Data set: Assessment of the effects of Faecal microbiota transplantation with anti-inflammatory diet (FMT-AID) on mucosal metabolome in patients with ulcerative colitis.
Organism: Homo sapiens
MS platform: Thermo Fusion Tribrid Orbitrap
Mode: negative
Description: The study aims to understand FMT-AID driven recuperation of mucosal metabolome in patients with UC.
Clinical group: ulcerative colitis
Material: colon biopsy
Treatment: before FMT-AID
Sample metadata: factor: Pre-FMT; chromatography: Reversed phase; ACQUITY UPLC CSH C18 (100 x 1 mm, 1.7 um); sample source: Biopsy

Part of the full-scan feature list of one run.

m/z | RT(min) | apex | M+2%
197.8080 | 0.14 | 4.4e4 | -
136.8631 | 0.25 | 1.3e5 | -
92.9279 | 0.34 | 1.6e4 | -
136.8631 | 0.40 | 1.2e5 | -
257.8195 | 0.42 | 1.8e5 | -
255.8225 | 0.42 | 1.8e5 | -
207.8369 | 0.42 | 1.4e5 | -
259.8165 | 0.42 | 5.8e4 | -
91.0050 | 0.42 | 2.6e4 | -
199.8050 | 0.42 | 2.1e4 | -
116.9308 | 0.42 | 1.7e4 | -
205.8398 | 0.45 | 1.5e5 | -
315.8338 | 0.45 | 4.6e4 | -
209.8339 | 0.45 | 4.2e4 | -
164.9350 | 0.48 | 2.9e5 | -
173.9263 | 0.48 | 2.1e5 | -
150.9470 | 0.48 | 1.8e5 | -
129.9364 | 0.48 | 1.6e5 | -
164.9274 | 0.48 | 1.5e5 | -
116.9211 | 0.48 | 6.6e4 | -
163.8974 | 0.48 | 5.3e4 | -
343.8942 | 0.48 | 5.3e4 | -
158.9745 | 0.48 | 4.3e4 | -
365.8852 | 0.48 | 3.8e4 | -
170.8333 | 0.48 | 2.9e4 | -
168.8363 | 0.48 | 2.0e4 | -
158.9720 | 0.48 | 1.9e4 | -
114.9888 | 0.51 | 2.5e5 | -
202.1200 | 0.51 | 1.8e5 | -
304.9145 | 0.51 | 1.8e5 | -
100.9336 | 0.51 | 1.6e5 | -
264.9280 | 0.51 | 1.6e5 | -
146.9613 | 0.51 | 1.5e5 | -
144.9235 | 0.51 | 1.5e5 | -
232.1307 | 0.51 | 1.3e5 | -
102.9888 | 0.51 | 1.2e5 | -
408.9350 | 0.51 | 1.1e5 | -
132.9235 | 0.51 | 9.3e4 | -
178.9491 | 0.51 | 6.6e4 | -
158.9826 | 0.51 | 5.5e4 | -
204.9670 | 0.51 | 5.2e4 | -
424.9115 | 0.54 | 9.7e4 | -
173.0070 | 0.54 | 9.3e4 | -
492.8984 | 0.54 | 8.1e4 | -
440.8853 | 0.54 | 6.1e4 | -
142.9963 | 0.57 | 1.6e5 | -
270.1078 | 0.57 | 4.7e4 | -
284.1235 | 0.57 | 2.4e4 | -
145.0983 | 0.63 | 2.7e5 | -
325.0542 | 0.63 | 2.2e5 | -
309.0801 | 0.63 | 2.0e5 | -
393.0419 | 0.63 | 1.7e5 | -
377.0678 | 0.63 | 8.2e4 | -
295.0319 | 0.69 | 2.7e5 | -
108.0125 | 0.69 | 2.0e5 | -
205.0832 | 0.69 | 1.9e5 | -
161.0568 | 0.69 | 1.8e5 | -
258.0391 | 0.69 | 1.5e5 | -
202.0836 | 0.69 | 1.4e5 | -
130.0510 | 0.69 | 1.2e5 | -
124.0101 | 0.72 | 2.7e5 | -
231.0493 | 0.72 | 2.4e5 | -
251.9897 | 0.72 | 2.1e5 | -
236.0157 | 0.72 | 2.0e5 | -
303.0243 | 0.72 | 1.5e5 | -
146.0519 | 0.72 | 1.3e5 | -
103.0245 | 0.75 | 2.8e5 | -
349.0565 | 0.75 | 2.7e5 | -
189.0192 | 0.75 | 2.1e5 | -
201.0231 | 0.75 | 2.1e5 | -
146.0504 | 0.75 | 2.1e5 | -
133.0119 | 0.75 | 1.8e5 | -
188.0229 | 0.75 | 1.6e5 | -
274.1415 | 0.75 | 1.6e5 | -
129.0209 | 0.75 | 1.4e5 | -
356.1206 | 0.75 | 1.1e5 | -
190.9985 | 0.75 | 1.0e5 | -
267.0839 | 0.75 | 7.1e4 | -
107.0157 | 0.77 | 2.5e5 | -
487.1795 | 0.77 | 2.5e5 | -
143.0351 | 0.77 | 2.5e5 | -
173.4681 | 0.77 | 2.1e5 | -
185.0569 | 0.77 | 2.0e5 | -
157.0158 | 0.77 | 1.9e5 | -
309.0621 | 0.77 | 1.6e5 | -
221.0669 | 0.77 | 1.5e5 | -
175.0420 | 0.77 | 1.5e5 | -
265.0548 | 0.77 | 1.5e5 | -
145.0317 | 0.77 | 1.1e5 | -
202.0251 | 0.77 | 1.0e5 | -
159.9391 | 0.77 | 8.8e4 | -
299.0983 | 0.77 | 8.2e4 | -
160.0278 | 0.77 | 8.1e4 | -
220.0513 | 0.77 | 8.0e4 | -
101.0244 | 0.80 | 2.6e5 | -
377.1323 | 0.80 | 2.3e5 | -
320.1106 | 0.80 | 1.6e5 | -
477.1473 | 0.80 | 1.6e5 | -
361.0949 | 0.80 | 1.4e5 | -
266.0052 | 0.80 | 1.4e5 | -
